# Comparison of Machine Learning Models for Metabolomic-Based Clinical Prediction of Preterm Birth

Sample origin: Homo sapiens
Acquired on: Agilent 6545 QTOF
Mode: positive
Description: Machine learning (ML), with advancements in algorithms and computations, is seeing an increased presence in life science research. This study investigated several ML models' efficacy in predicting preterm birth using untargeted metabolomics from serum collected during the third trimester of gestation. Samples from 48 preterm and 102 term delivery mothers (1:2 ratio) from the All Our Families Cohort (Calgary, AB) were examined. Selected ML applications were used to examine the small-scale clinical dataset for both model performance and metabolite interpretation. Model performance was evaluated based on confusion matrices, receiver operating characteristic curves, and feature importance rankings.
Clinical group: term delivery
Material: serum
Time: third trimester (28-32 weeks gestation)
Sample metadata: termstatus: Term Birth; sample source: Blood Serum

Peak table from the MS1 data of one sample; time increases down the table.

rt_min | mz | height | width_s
4.18 | 200.164 | 8.4e2 | 4
4.18 | 612.334 | 8.1e2 | 17
4.18 | 196.039 | 6.5e2 | 4
4.18 | 195.063 | 6.4e2 | 4
4.18 | 714.402 | 5.7e2 | 11
4.18 | 264.018 | 5.5e2 | 3
4.19 | 333.146 | 2.6e3 | 4
4.19 | 670.377 | 2.3e3 | 10
4.19 | 765.414 | 2.0e3 | 3
4.19 | 165.052 | 1.8e3 | 3
4.19 | 218.012 | 1.7e3 | 3
4.19 | 839.450 | 9.8e2 | 6
4.19 | 397.069 | 9.4e2 | 3
4.19 | 199.039 | 8.9e2 | 3
4.19 | 310.059 | 8.8e2 | 4
4.19 | 113.986 | 8.0e2 | 4
4.19 | 125.059 | 7.5e2 | 4
4.19 | 95.049 | 6.6e2 | 4
4.19 | 263.052 | 6.5e2 | 3
4.19 | 403.086 | 5.8e2 | 3
4.19 | 425.068 | 4.7e2 | 2
4.19 | 626.351 | 3.3e3 | 10
4.19 | 509.272 | 8.6e2 | 18
4.19 | 160.133 | 6.9e2 | 4
4.19 | 211.131 | 6.4e2 | 3
4.19 | 293.043 | 6.3e2 | 2
4.19 | 472.240 | 6.0e2 | 7
4.19 | 206.034 | 5.6e2 | 4
4.19 | 275.011 | 4.8e2 | 3
4.19 | 259.038 | 4.5e2 | 3
4.20 | 275.138 | 6.5e2 | 4
4.20 | 550.260 | 6.3e2 | 3
4.20 | 372.497 | 5.2e2 | 3
4.20 | 162.055 | 4.6e2 | 2
4.20 | 197.115 | 3.2e3 | 5
4.20 | 291.167 | 1.6e3 | 6
4.20 | 345.178 | 1.4e3 | 3
4.20 | 410.147 | 1.1e3 | 3
4.20 | 191.029 | 6.8e2 | 4
4.21 | 116.550 | 7.9e2 | 5
4.21 | 778.445 | 7.0e2 | 11
4.21 | 294.085 | 7.4e2 | 6
4.21 | 231.098 | 6.1e2 | 7
4.21 | 213.012 | 5.9e2 | 3
4.21 | 345.082 | 5.6e2 | 5
4.22 | 407.187 | 7.8e2 | 3
4.22 | 136.562 | 7.5e2 | 5
4.22 | 117.091 | 6.6e2 | 6
4.22 | 193.143 | 3.4e3 | 6
4.22 | 148.562 | 1.5e3 | 3
4.22 | 59.049 | 5.5e2 | 4
4.23 | 269.136 | 2.9e3 | 3
4.23 | 610.319 | 9.1e2 | 5
4.23 | 416.180 | 4.9e2 | 4
4.24 | 123.081 | 2.6e3 | 4
4.24 | 301.095 | 9.4e2 | 3
4.24 | 402.862 | 9.2e2 | 3
4.24 | 312.137 | 7.0e2 | 3
4.24 | 513.303 | 5.3e2 | 3
4.24 | 420.835 | 4.6e2 | 3
4.24 | 614.780 | 2.1e3 | 3
4.24 | 217.097 | 1.2e3 | 3
4.24 | 311.886 | 1.0e3 | 3
4.24 | 622.763 | 8.5e2 | 3
4.24 | 625.771 | 5.3e2 | 3
4.24 | 659.361 | 5.2e2 | 8
4.24 | 538.299 | 4.8e2 | 8
4.25 | 415.511 | 1.8e3 | 4
4.25 | 364.222 | 9.2e2 | 14
4.25 | 129.090 | 7.7e2 | 4
4.25 | 353.490 | 7.5e2 | 3
4.25 | 270.138 | 4.8e2 | 3
4.25 | 751.428 | 2.4e3 | 11
4.25 | 278.099 | 1.3e3 | 6
4.25 | 287.145 | 7.2e2 | 5
4.25 | 521.749 | 6.0e2 | 3
4.25 | 166.086 | 5.6e2 | 5
4.25 | 439.196 | 5.5e2 | 3
4.26 | 361.152 | 2.5e3 | 4
4.26 | 635.351 | 1.8e3 | 6
4.26 | 876.490 | 8.0e2 | 25
4.26 | 727.436 | 6.4e2 | 11
4.26 | 477.229 | 5.6e2 | 3
4.26 | 694.789 | 5.1e2 | 3
4.26 | 697.799 | 4.5e2 | 3
4.26 | 253.140 | 1.3e3 | 4
4.26 | 348.150 | 6.2e2 | 4
4.26 | 116.107 | 4.8e2 | 5
4.27 | 229.104 | 1.9e3 | 12
4.27 | 207.063 | 1.3e3 | 21
4.27 | 463.530 | 1.3e3 | 3
4.27 | 686.807 | 1.3e3 | 3
4.27 | 950.517 | 7.9e2 | 12
4.27 | 766.417 | 6.8e2 | 6
4.27 | 372.220 | 6.0e2 | 10
4.27 | 421.869 | 5.6e2 | 4
4.27 | 986.566 | 5.2e2 | 8
4.27 | 468.853 | 4.6e2 | 2
4.27 | 615.335 | 4.6e2 | 11
4.27 | 889.512 | 4.5e2 | 10
4.27 | 223.144 | 2.4e3 | 4
4.27 | 203.139 | 1.9e3 | 3
4.27 | 434.518 | 9.6e2 | 4
4.27 | 643.291 | 9.0e2 | 3
4.27 | 347.899 | 8.8e2 | 4
4.27 | 723.403 | 8.5e2 | 12
4.27 | 668.361 | 7.8e2 | 15
4.27 | 450.880 | 7.6e2 | 4
4.27 | 210.135 | 7.1e2 | 3
4.27 | 326.141 | 6.2e2 | 4
4.27 | 231.059 | 6.2e2 | 5
4.28 | 705.392 | 1.8e3 | 12
4.28 | 177.052 | 1.1e3 | 4
4.28 | 303.155 | 9.9e2 | 4
4.28 | 215.023 | 5.9e2 | 6
4.28 | 768.848 | 4.9e2 | 3
4.29 | 186.149 | 3.2e3 | 3
4.29 | 208.094 | 1.3e3 | 3
4.29 | 297.189 | 7.3e2 | 3
4.29 | 205.084 | 6.1e2 | 4
4.29 | 654.371 | 6.1e2 | 12
4.29 | 109.064 | 5.2e2 | 7
4.29 | 210.044 | 4.9e2 | 6
4.29 | 169.086 | 1.7e3 | 7
4.29 | 314.217 | 1.6e3 | 3
4.29 | 273.130 | 5.0e2 | 4
4.30 | 227.088 | 1.9e3 | 4
4.30 | 194.115 | 1.5e3 | 3
4.30 | 737.419 | 2.4e3 | 13
4.30 | 879.500 | 2.4e3 | 10
4.30 | 135.080 | 7.2e2 | 4
4.30 | 513.268 | 4.8e2 | 10
4.31 | 238.180 | 3.2e3 | 3
4.31 | 224.126 | 9.3e2 | 6
4.31 | 363.198 | 2.5e3 | 4
4.31 | 497.272 | 1.8e3 | 23
4.31 | 923.526 | 1.0e3 | 11
4.31 | 712.387 | 6.3e2 | 10
4.31 | 181.085 | 5.6e2 | 8
4.31 | 825.469 | 4.6e2 | 18
4.32 | 195.099 | 2.3e3 | 5
4.32 | 432.279 | 1.6e3 | 3
4.32 | 552.314 | 1.2e3 | 6
4.32 | 254.174 | 7.9e2 | 3
4.32 | 170.096 | 5.6e2 | 4
4.32 | 313.152 | 4.5e2 | 3
4.32 | 781.444 | 1.6e3 | 16
4.32 | 456.248 | 1.3e3 | 5
4.32 | 779.432 | 6.0e2 | 28
4.32 | 574.357 | 5.5e2 | 6
4.32 | 555.313 | 5.3e2 | 23
4.32 | 138.091 | 4.8e2 | 5
4.33 | 275.137 | 1.1e3 | 4
4.34 | 400.220 | 1.1e3 | 14
4.34 | 125.071 | 9.0e2 | 3
4.34 | 441.738 | 6.1e2 | 10
4.34 | 198.046 | 5.9e2 | 4
4.34 | 450.743 | 4.8e2 | 11
4.34 | 196.050 | 2.1e3 | 3
4.34 | 744.320 | 2.0e3 | 4
4.34 | 376.656 | 1.4e3 | 4
4.34 | 214.105 | 1.3e3 | 3
4.34 | 386.203 | 1.2e3 | 3
4.35 | 501.871 | 2.4e3 | 4
4.35 | 489.222 | 2.2e3 | 3
4.35 | 165.102 | 1.3e3 | 3
4.35 | 376.907 | 1.1e3 | 3
4.35 | 507.196 | 6.7e2 | 3
4.35 | 755.310 | 5.9e2 | 4
4.35 | 418.229 | 5.0e2 | 16
4.35 | 987.563 | 4.7e2 | 42
4.35 | 263.149 | 7.6e2 | 3
4.35 | 752.302 | 7.0e2 | 3
4.36 | 862.496 | 1.7e3 | 12
4.36 | 746.419 | 1.2e3 | 4
4.36 | 247.141 | 1.1e3 | 3
4.36 | 782.447 | 7.3e2 | 15
4.36 | 189.050 | 5.0e2 | 3
4.36 | 114.091 | 1.2e3 | 4
4.36 | 583.309 | 6.5e2 | 7
4.36 | 420.258 | 5.9e2 | 12
4.37 | 139.075 | 2.1e3 | 6
4.37 | 620.340 | 6.9e2 | 16
4.37 | 430.747 | 6.1e2 | 11
4.38 | 816.460 | 8.9e2 | 14
4.38 | 123.091 | 6.2e2 | 17
4.38 | 333.150 | 5.6e2 | 3
4.38 | 246.022 | 5.4e2 | 3
4.38 | 166.122 | 2.7e3 | 3
4.38 | 303.141 | 2.0e3 | 6
4.38 | 248.126 | 1.6e3 | 3
4.38 | 419.756 | 1.1e3 | 10
4.38 | 217.098 | 7.3e2 | 3
4.38 | 721.388 | 6.6e2 | 7
4.38 | 456.260 | 5.6e2 | 3
4.38 | 155.107 | 5.2e2 | 5
4.39 | 293.083 | 2.5e3 | 3
4.39 | 303.166 | 9.4e2 | 12
4.39 | 451.213 | 5.9e2 | 4
4.40 | 161.057 | 6.2e2 | 4
